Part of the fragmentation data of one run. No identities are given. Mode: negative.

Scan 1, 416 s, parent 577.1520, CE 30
122.975 4
125.023 9
134.975 5
148.991 9
152.986 8
164.986 26
206.997 11
225.007 100
225.101 5
277.218 8
299.044 24
577.160 10

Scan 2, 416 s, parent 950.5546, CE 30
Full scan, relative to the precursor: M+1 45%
152.995 15
431.221 100
431.898 3
474.258 3
577.266 3

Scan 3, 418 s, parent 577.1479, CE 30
125.023 8
148.991 8
152.986 10
164.986 27
206.997 10
225.007 100
277.218 11
299.045 31
577.143 11

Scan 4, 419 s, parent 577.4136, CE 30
122.975 4
125.024 7
134.976 6
148.991 8
152.986 9
164.986 31
206.996 12
225.007 100
277.218 11
299.044 30
577.414 19

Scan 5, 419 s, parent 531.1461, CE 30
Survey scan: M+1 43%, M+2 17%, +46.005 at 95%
178.884 100
196.895 8

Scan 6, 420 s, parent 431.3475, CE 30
150.979 3
152.996 100
171.006 3

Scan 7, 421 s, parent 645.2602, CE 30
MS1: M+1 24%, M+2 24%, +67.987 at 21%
100.933 3
577.270 100

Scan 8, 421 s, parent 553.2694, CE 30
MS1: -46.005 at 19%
225.009 9
553.269 100

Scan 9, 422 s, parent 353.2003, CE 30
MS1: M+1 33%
122.976 14
191.056 18
353.201 100

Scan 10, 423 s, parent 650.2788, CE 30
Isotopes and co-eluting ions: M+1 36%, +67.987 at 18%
100.933 82
130.944 100
300.125 13

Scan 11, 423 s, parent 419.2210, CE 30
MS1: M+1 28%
152.995 13
251.202 100
345.365 7

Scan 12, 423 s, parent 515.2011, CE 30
161.023 16
173.046 35
179.034 61
191.057 100
215.058 23
349.276 35

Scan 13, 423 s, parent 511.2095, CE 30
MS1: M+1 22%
275.202 100

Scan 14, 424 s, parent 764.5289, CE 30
561.653 45
563.650 100
764.530 72

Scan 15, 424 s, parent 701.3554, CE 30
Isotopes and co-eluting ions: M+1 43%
111.046 12
173.045 100
215.404 10
701.356 64

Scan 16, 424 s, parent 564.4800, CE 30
224.069 8
242.080 3
279.233 100
279.337 6
504.310 14

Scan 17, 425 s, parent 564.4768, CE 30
224.069 8
242.080 2
279.233 100
279.339 3
504.311 13

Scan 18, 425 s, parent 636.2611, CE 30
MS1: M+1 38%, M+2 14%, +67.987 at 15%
116.928 100

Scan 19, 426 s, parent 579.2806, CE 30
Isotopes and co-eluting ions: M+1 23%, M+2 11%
225.006 18
227.003 5
279.235 4
411.314 8
443.218 5
579.281 100

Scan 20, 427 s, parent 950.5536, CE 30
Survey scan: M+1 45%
152.996 23
431.220 100
624.128 3

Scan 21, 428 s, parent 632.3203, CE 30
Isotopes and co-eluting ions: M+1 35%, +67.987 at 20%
112.985 100

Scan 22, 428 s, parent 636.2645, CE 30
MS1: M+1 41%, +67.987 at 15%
116.928 100

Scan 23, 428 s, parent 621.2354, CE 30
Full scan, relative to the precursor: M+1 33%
445.207 16
486.207 56
489.230 42
501.230 100
518.232 34
527.207 29
545.222 47
548.201 23
559.238 25
577.239 16

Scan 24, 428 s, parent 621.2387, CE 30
486.206 58
489.222 21
501.232 100
518.231 45
545.223 75
548.209 35
559.234 20

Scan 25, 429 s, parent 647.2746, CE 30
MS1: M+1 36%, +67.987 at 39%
579.285 100

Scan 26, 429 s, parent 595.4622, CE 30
152.995 100
171.006 3
223.002 18
241.012 39
259.023 4
279.233 96
279.337 5
315.049 36
333.061 3

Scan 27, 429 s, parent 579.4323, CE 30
122.977 4
125.024 6
134.975 7
136.991 4
148.990 5
152.987 12
164.987 21
182.996 4
206.996 11
225.008 100
243.020 11
279.233 10
299.044 19
579.433 29

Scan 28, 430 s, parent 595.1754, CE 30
152.995 100
153.066 2
171.007 5
223.001 17
241.012 40
259.023 4
279.233 92
279.339 4
315.049 37
333.060 3

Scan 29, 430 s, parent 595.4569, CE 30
152.996 100
171.006 2
223.001 16
241.012 39
259.022 3
279.233 92
279.334 5
315.049 37
333.060 3

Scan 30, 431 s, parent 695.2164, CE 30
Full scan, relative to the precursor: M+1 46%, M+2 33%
262.942 38
279.235 29
324.941 50
486.216 9
516.160 30
525.174 46
659.195 35
695.215 100

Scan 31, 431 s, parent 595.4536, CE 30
152.996 100
153.074 2
171.006 3
223.002 17
241.012 41
259.023 3
279.233 96
279.328 3
279.346 3
315.049 36
333.059 3

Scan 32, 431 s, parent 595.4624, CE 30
152.995 100
153.072 5
171.007 4
223.001 15
241.012 37
259.023 3
279.233 93
279.331 4
315.049 37
333.060 3

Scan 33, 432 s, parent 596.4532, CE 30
152.995 100
153.063 2
153.999 19
171.006 4
223.002 22
224.004 6
241.012 37
242.016 15
259.024 4
279.233 45
280.236 78
315.050 25
316.052 16

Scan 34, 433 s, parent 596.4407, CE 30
152.995 100
153.999 10
171.005 5
223.002 13
224.005 6
241.012 37
242.015 7
259.021 5
260.026 2
279.233 44
280.237 68
315.049 31
316.052 14
333.058 3

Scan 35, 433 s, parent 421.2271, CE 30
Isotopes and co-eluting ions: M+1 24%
109.970 16
291.092 98
359.155 100

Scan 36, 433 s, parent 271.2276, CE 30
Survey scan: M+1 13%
225.222 100

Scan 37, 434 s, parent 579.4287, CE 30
122.978 4
125.024 6
148.991 6
152.986 6
164.986 26
182.998 4
206.998 12
225.008 100
243.017 9
279.233 15
299.045 19

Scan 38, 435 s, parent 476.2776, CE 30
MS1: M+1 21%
152.995 75
171.008 100
279.234 24
294.269 11
402.244 38
476.281 94

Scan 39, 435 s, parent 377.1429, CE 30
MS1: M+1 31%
100.934 28
116.928 100

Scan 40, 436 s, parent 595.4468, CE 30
152.996 100
153.070 4
171.007 3
223.001 17
241.012 38
259.023 3
279.233 95
279.328 3
315.049 39
333.060 3
595.453 2

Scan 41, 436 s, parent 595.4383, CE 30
152.996 100
153.065 3
171.006 3
223.001 17
241.012 39
259.023 4
279.233 91
279.335 5
315.049 37
333.060 3

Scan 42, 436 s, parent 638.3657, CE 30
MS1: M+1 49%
277.219 27
299.072 5
342.126 15
343.134 8
343.143 4
360.141 100
361.149 32
638.365 51

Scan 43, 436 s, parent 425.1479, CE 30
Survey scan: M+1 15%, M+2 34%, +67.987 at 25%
102.933 100
189.020 61
205.051 58
221.082 80
287.132 98

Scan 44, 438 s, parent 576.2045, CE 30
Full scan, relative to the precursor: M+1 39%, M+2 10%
100.934 36
164.904 52
171.007 31
172.954 22
206.915 27
236.925 35
402.244 49
466.147 31
467.153 52
468.165 49
485.167 100
528.184 29
540.184 44
576.204 53

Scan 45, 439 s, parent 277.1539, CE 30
224.304 100

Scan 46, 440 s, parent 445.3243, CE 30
185.022 3
277.218 100

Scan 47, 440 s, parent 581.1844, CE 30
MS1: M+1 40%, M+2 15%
116.928 14
152.997 18
164.905 13
172.954 15
205.908 19
206.916 16
235.919 17
236.926 73
277.217 100
278.938 14
310.962 17
445.234 25
490.141 16
581.182 26

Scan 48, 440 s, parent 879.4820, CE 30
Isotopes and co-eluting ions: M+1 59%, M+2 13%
152.996 28
171.006 2
277.218 14
433.237 100
433.365 3
445.237 21

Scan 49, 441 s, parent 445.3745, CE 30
185.022 3
277.218 100

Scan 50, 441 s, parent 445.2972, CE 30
185.022 3
277.217 100

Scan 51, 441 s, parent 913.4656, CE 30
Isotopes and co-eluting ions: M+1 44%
185.023 5
277.218 77
278.727 2
445.237 100
481.259 5
913.463 49

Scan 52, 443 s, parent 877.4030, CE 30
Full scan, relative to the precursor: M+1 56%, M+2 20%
173.045 38
179.036 8
277.221 3
335.078 18
431.221 7
541.316 100
541.446 4
697.366 4
715.371 74
877.407 48

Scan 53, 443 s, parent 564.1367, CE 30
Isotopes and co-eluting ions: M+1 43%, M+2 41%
163.899 10
164.905 12
177.912 30
193.907 100
195.921 9
205.908 16
219.924 12
235.918 16
249.935 19
250.944 15
279.233 64
439.138 11
504.309 12
528.159 38

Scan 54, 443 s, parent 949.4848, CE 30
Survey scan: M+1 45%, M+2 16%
245.043 13
253.218 13
445.238 8
481.257 100
481.380 2
949.481 21

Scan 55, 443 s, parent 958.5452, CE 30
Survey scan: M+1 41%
245.044 3
253.217 3
296.852 3
476.279 100
481.258 36

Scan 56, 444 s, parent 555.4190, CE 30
122.976 4
125.024 9
134.976 4
148.992 11
152.986 14
164.986 26
182.996 4
206.998 13
225.007 100
243.018 9
255.233 18
299.044 24

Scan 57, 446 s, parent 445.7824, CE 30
185.022 3
277.217 25
278.221 100
278.332 2

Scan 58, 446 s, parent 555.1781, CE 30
122.975 3
125.024 7
134.975 4
148.991 7
152.986 13
164.986 24
182.997 4
206.997 8
225.007 100
243.018 8
255.233 14
299.044 23
555.175 12

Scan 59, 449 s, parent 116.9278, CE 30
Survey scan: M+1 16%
100.925 100

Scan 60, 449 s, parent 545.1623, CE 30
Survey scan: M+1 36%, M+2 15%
164.905 100
167.011 19
178.884 59
178.921 25
193.908 90
194.915 44
210.911 23
249.934 14
250.942 36
266.936 25
267.944 16
277.218 13
527.152 24
545.163 23

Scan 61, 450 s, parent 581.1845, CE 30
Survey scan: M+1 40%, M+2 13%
116.928 18
152.996 12
163.896 13
164.906 14
178.884 11
206.917 14
220.933 14
235.919 12
236.926 33
277.217 100
310.954 8
445.237 62
490.139 11
581.188 12

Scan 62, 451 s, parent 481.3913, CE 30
152.996 71
171.006 15
227.032 4
245.043 100
245.127 2
245.150 2
253.218 21

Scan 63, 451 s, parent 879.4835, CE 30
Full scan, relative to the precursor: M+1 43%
152.996 26
173.044 9
179.035 6
277.219 7
433.238 100
445.236 23
541.320 3
717.376 15

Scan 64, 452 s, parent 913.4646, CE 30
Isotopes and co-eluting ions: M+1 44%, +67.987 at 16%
277.217 42
445.238 100
481.255 6
913.466 44

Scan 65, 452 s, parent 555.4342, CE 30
125.024 7
134.975 5
148.991 8
152.986 17
164.986 23
206.997 12
225.008 100
243.019 10
255.233 12
299.044 26
555.427 24

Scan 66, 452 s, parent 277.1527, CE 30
100.928 100

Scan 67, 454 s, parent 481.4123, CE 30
152.996 100
153.065 3
171.006 16
227.032 8
245.043 99
253.218 28

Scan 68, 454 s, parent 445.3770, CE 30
110.985 4
167.011 9
185.022 3
277.218 100
277.321 2
277.334 2

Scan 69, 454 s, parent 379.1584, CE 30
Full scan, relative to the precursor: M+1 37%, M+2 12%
100.934 22
116.928 100

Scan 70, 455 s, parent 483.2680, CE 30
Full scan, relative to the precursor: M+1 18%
152.996 22
154.999 5
171.005 4
245.043 11
246.048 5
247.047 10
253.217 2
255.233 100
255.318 2

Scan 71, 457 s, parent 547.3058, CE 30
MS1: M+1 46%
347.260 7
379.286 100

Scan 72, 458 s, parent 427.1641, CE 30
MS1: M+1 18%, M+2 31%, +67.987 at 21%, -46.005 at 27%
102.934 100
287.135 85
289.147 51

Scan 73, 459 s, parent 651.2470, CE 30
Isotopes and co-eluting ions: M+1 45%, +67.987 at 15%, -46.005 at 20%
490.165 3
583.305 4
592.125 3
592.234 100
651.251 4

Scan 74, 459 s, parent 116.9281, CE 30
100.925 100

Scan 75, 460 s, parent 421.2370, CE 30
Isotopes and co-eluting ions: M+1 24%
253.217 100

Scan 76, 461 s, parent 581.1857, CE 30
125.023 10
134.975 5
148.991 8
152.987 9
164.985 25
182.997 4
206.998 10
225.008 100
243.018 13
277.220 5
281.249 17
299.044 26

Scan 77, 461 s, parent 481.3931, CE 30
152.996 100
153.062 2
153.075 2
171.006 14
227.033 10
245.044 93
245.148 2
253.217 26

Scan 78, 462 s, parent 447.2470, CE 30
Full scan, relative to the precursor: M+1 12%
167.012 6
185.023 4
277.218 5
278.221 4
279.232 100

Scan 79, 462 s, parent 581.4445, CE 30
125.024 6
148.992 6
152.985 11
164.986 22
206.997 12
225.008 100
243.018 6
277.217 4
281.249 12
299.045 24
581.447 13

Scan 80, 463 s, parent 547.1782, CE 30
347.259 8
379.286 100
379.390 2
379.411 3

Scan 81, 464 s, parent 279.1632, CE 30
166.059 100

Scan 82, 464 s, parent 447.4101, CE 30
279.233 100

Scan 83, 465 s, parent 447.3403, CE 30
185.022 2
279.233 100

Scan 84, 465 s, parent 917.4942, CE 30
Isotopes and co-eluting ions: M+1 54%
279.232 69
447.253 100
447.384 3
447.742 3
481.259 3
917.495 57

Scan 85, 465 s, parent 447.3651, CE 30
185.022 3
279.233 100

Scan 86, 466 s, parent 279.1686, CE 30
214.982 100

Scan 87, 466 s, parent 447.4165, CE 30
185.022 2
279.233 100

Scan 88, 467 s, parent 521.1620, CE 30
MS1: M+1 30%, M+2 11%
116.928 39
163.897 18
164.904 100
178.884 77
178.921 54
193.908 86
194.915 35
210.912 26
236.927 19
249.936 26
250.940 69
266.935 30
503.151 21
521.162 20

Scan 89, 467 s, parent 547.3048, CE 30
110.985 5
164.905 19
167.012 6
178.884 17
178.920 6
193.908 21
194.916 11
210.910 7
250.942 6
266.937 7
267.945 5
347.261 5
379.286 100
529.169 5

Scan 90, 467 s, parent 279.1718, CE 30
279.236 100

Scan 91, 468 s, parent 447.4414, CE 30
185.022 2
279.233 100

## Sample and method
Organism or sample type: Ipomoea batatas
Acquired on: Shimadzu LCMS-9030
Study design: Leaf metabolite profiles of four sweet potato cultivars grown in a randomized block trial in South Africa were compared by untargeted LC-MS. The aim was to find biochemical differences between cultivars.
Method: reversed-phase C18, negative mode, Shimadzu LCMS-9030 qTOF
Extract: 80% methanol
Material: leaves
Strain: Jane
This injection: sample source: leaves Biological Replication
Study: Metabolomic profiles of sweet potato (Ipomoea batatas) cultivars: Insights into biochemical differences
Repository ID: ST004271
